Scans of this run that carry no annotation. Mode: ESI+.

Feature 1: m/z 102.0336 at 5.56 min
mz: 79.0190, 84.9636, 88.0177
Intensity: 999, 451, 406

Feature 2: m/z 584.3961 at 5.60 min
mz: 85.1012, 172.9405, 205.1156, 233.1968, 241.9442, 284.1902, 284.2894, 285.1920, 286.1877, 286.3552, 286.8365, 287.1295, 289.1676, 301.2135, 302.2229, 339.1578, 359.1324, 371.1888, 509.3281, 548.3833, 564.3110, 582.4079
Intensity: 50, 49, 39, 69, 50, 999, 33, 209, 130, 35, 55, 40, 34, 76, 79, 63, 40, 50, 62, 36, 41, 38

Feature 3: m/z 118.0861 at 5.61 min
mz: 102.4406, 118.0864
Intensity: 137, 999

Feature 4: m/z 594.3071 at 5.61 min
mz: 120.9543, 142.9389, 149.0575, 172.1153, 289.1436, 289.2115, 290.1487, 300.2824, 310.2047, 311.1254, 312.1302, 313.1222, 321.1855, 322.2623, 329.1330, 330.1380, 336.9648, 338.1042, 410.8306, 456.2926, 571.1078, 575.3008
Intensity: 88, 180, 101, 107, 103, 100, 145, 105, 84, 999, 312, 67, 113, 75, 163, 69, 130, 75, 71, 109, 86, 115

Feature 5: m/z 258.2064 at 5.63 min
mz: 76.0376, 79.9015, 96.0896, 167.8983, 181.1583, 221.1679
Intensity: 999, 165, 339, 363, 339, 487

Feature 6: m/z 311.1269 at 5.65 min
mz: 142.9447, 160.9474, 183.1033, 236.8753, 267.1345, 296.2951, 309.2115, 311.1231
Intensity: 178, 322, 222, 305, 278, 266, 222, 999

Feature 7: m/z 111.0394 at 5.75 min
mz: 79.0173, 88.0241, 92.9529, 97.0303, 99.0131, 105.0160, 109.0198, 111.0372
Intensity: 815, 973, 605, 999, 946, 697, 683, 762

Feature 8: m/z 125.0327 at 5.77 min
mz: 88.9623, 107.9700
Intensity: 999, 734

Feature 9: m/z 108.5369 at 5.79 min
mz: 87.0007, 89.9588, 96.0117, 98.0128, 100.0822
Intensity: 846, 402, 999, 874, 458

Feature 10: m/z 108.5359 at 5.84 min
mz: 87.0043, 98.5132
Intensity: 526, 999

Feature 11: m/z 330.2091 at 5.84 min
mz: 80.9463, 149.0612, 150.9737, 166.1078, 265.1434, 285.2027, 286.2141, 307.8949, 313.8427, 315.1894
Intensity: 321, 999, 95, 73, 182, 387, 233, 255, 233, 387

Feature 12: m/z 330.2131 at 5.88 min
mz: 80.9481, 135.0012, 149.0569, 153.0916, 198.9843, 210.7687, 225.1414, 232.9331, 247.0922, 260.7758, 262.9181, 268.8694, 289.1714, 293.2523, 294.2131, 295.2267, 328.1922
Intensity: 241, 241, 999, 369, 275, 40, 342, 188, 329, 67, 362, 255, 215, 235, 342, 349, 255

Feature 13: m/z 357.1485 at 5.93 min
mz: 145.1038, 213.1388, 217.1363, 217.1656, 239.9418, 244.9499, 257.1703, 288.9650, 293.3134, 332.1944, 351.1717, 355.1544, 357.1470
Intensity: 38, 142, 124, 89, 136, 95, 83, 18, 130, 127, 127, 618, 999

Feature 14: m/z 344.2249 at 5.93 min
mz: 123.1185, 127.1187, 163.0704, 169.1940, 216.2409, 231.0436, 231.2282, 234.0843, 240.2313, 248.0616, 248.2608, 249.2604, 262.2833, 278.8930, 279.1155, 284.8604, 294.1754, 299.0472, 309.2149, 327.2024, 328.2100, 328.2712
Intensity: 285, 271, 176, 208, 131, 131, 212, 127, 217, 194, 999, 212, 176, 221, 244, 258, 267, 131, 176, 294, 190, 181

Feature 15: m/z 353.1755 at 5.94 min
mz: 85.1012, 142.9409, 147.0789, 161.1317, 177.0851, 191.1412, 213.1475, 219.1769, 247.1701, 253.2127, 254.2160, 255.2198, 291.1555, 313.1811, 315.7368, 331.2049, 334.1828, 335.2266, 336.1742, 338.3494, 351.1418, 351.3281
Intensity: 294, 439, 239, 189, 222, 255, 161, 205, 322, 239, 999, 272, 261, 244, 350, 339, 266, 205, 294, 222, 216, 194

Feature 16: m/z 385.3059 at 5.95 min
mz: 98.0559, 112.0752, 113.0773, 116.0690, 129.0570, 129.0986, 175.1068, 176.1155, 225.1441, 243.1715, 259.1651, 261.1779, 277.1674, 287.1873, 305.2019, 318.0934, 343.3146, 367.1511, 367.2582, 367.2972, 379.3217, 385.3104
Intensity: 174, 794, 178, 212, 299, 212, 762, 219, 191, 226, 212, 195, 331, 487, 355, 317, 244, 619, 185, 345, 188, 999

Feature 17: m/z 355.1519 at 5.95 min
mz: 86.1036, 97.1094, 99.1139, 105.0994, 114.1360, 118.0822, 142.9392, 171.2011, 178.1660, 255.2227, 275.2068, 313.1737, 331.1931, 335.1645, 349.3000, 355.1482
Intensity: 267, 240, 240, 53, 299, 320, 353, 262, 369, 171, 192, 123, 230, 208, 411, 999

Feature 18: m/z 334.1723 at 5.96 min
mz: 109.1027, 112.0880, 113.0963, 149.0574, 253.2126, 254.2153, 255.2164, 316.9138
Intensity: 108, 84, 165, 97, 999, 601, 88, 112

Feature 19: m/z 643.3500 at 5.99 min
mz: 140.0644, 203.1501, 231.2368, 248.2554, 253.2139, 253.2606, 254.2205, 303.0374, 323.1799, 329.2188, 331.2490, 333.1678, 335.2116, 337.1004, 403.1626, 439.1859, 449.7469, 501.4250, 517.3158, 597.8119, 611.3314, 623.3837
Intensity: 161, 117, 122, 280, 999, 221, 340, 187, 125, 109, 148, 171, 117, 122, 117, 104, 109, 130, 112, 127, 135, 143

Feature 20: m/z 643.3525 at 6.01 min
mz: 137.1414, 245.0773, 248.2593, 249.2621, 252.9287, 253.2160, 254.2207, 271.3160, 289.9321, 328.2144, 331.7052, 333.1586, 333.3509, 335.1863, 381.1125, 385.1553, 393.2931, 546.9272, 569.1996, 592.4196, 613.9986, 629.3436
Intensity: 428, 407, 414, 264, 364, 999, 557, 400, 293, 385, 278, 364, 585, 371, 300, 314, 450, 364, 278, 335, 328, 335

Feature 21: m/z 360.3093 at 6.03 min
mz: 104.0718, 122.0839, 163.0741, 164.0771, 217.1918, 278.9492, 295.1784, 313.2582, 342.2937, 358.1496, 360.3108
Intensity: 521, 408, 502, 170, 295, 163, 258, 346, 364, 232, 999

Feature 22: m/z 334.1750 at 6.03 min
mz: 149.0647, 150.0688, 168.9819, 219.0591, 221.1442, 238.9880, 253.2157, 253.2639, 254.2189, 268.0938, 300.1412, 311.1893, 332.1926
Intensity: 199, 162, 215, 146, 116, 146, 999, 142, 142, 126, 165, 146, 136

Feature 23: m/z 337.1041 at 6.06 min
mz: 152.0920, 225.9382, 295.1682, 314.9846, 335.2228, 337.1051
Intensity: 306, 653, 403, 330, 242, 999

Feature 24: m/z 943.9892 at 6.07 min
mz: 140.0692, 355.1652, 357.2060, 387.9420, 405.1770, 408.8024, 456.8576, 517.0539, 563.2631, 579.2651, 599.3735, 621.7863, 636.3098, 687.5939, 705.4418, 829.2865, 878.9601, 900.0009, 901.2999, 913.7456, 941.5476, 943.9958
Intensity: 114, 141, 109, 109, 107, 132, 100, 132, 100, 97, 100, 107, 123, 109, 102, 109, 100, 132, 100, 134, 102, 999

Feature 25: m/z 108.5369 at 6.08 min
mz: 98.5112
Intensity: 999

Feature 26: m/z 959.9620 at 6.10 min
mz: 82.9491, 273.0312, 302.8888, 341.2110, 357.1460, 373.1216, 399.1726, 399.2089, 401.1774, 487.2160, 581.1804, 645.1203, 649.4040, 691.1691, 706.0912, 727.3249, 830.0937, 863.1251, 921.9662, 925.1500, 930.1996, 959.9700
Intensity: 382, 500, 320, 312, 367, 320, 367, 320, 500, 320, 437, 406, 468, 297, 297, 297, 351, 343, 375, 437, 351, 999

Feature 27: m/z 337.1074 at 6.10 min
mz: 90.9721, 169.1008, 205.9135, 264.1117, 275.9658, 277.1890, 279.1020, 291.1892, 320.6655, 322.2123, 334.1571, 335.2030, 337.1076
Intensity: 218, 228, 28, 214, 279, 130, 232, 139, 321, 116, 200, 251, 999

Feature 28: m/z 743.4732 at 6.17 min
mz: 89.0561, 107.0721, 187.0264, 188.0282, 274.8578, 275.2583, 276.2646, 292.2838, 293.2883, 355.2163, 357.2132, 371.0478, 372.2438, 373.2470, 374.2317, 389.9618, 393.1677, 399.1776, 465.2715, 641.1490, 649.4559, 667.4181
Intensity: 114, 271, 352, 134, 134, 440, 180, 759, 183, 504, 156, 119, 999, 154, 176, 134, 145, 521, 169, 123, 147, 119

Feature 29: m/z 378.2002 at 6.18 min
mz: 112.0875, 113.9904, 189.0885, 204.0895, 254.1731, 297.2043, 297.2408, 297.2872, 298.2418, 299.2452, 376.3278, 376.3786
Intensity: 67, 35, 45, 40, 40, 37, 999, 33, 254, 39, 112, 44

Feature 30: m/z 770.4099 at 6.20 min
mz: 168.9847, 267.1674, 285.1996, 287.1915, 331.2243, 332.1765, 375.2409, 379.2005, 399.1806, 400.1805, 402.3813, 428.9323, 433.1502, 514.3144, 589.3905, 597.1764, 610.4580, 647.5066, 670.4336, 673.4327, 674.4262, 676.4304
Intensity: 100, 86, 83, 73, 77, 82, 73, 130, 999, 183, 74, 86, 149, 95, 82, 82, 75, 87, 110, 145, 143, 87

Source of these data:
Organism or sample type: Homo sapiens
Mass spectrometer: maXis
Study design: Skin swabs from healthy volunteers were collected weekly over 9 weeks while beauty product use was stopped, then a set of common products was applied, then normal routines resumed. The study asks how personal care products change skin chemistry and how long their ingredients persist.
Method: C18 positive ESI, maXis Q-TOF
Material: skin swab, Armpit
Time: week 9
Clinical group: healthy
Treatment: personal products resumed
Dataset: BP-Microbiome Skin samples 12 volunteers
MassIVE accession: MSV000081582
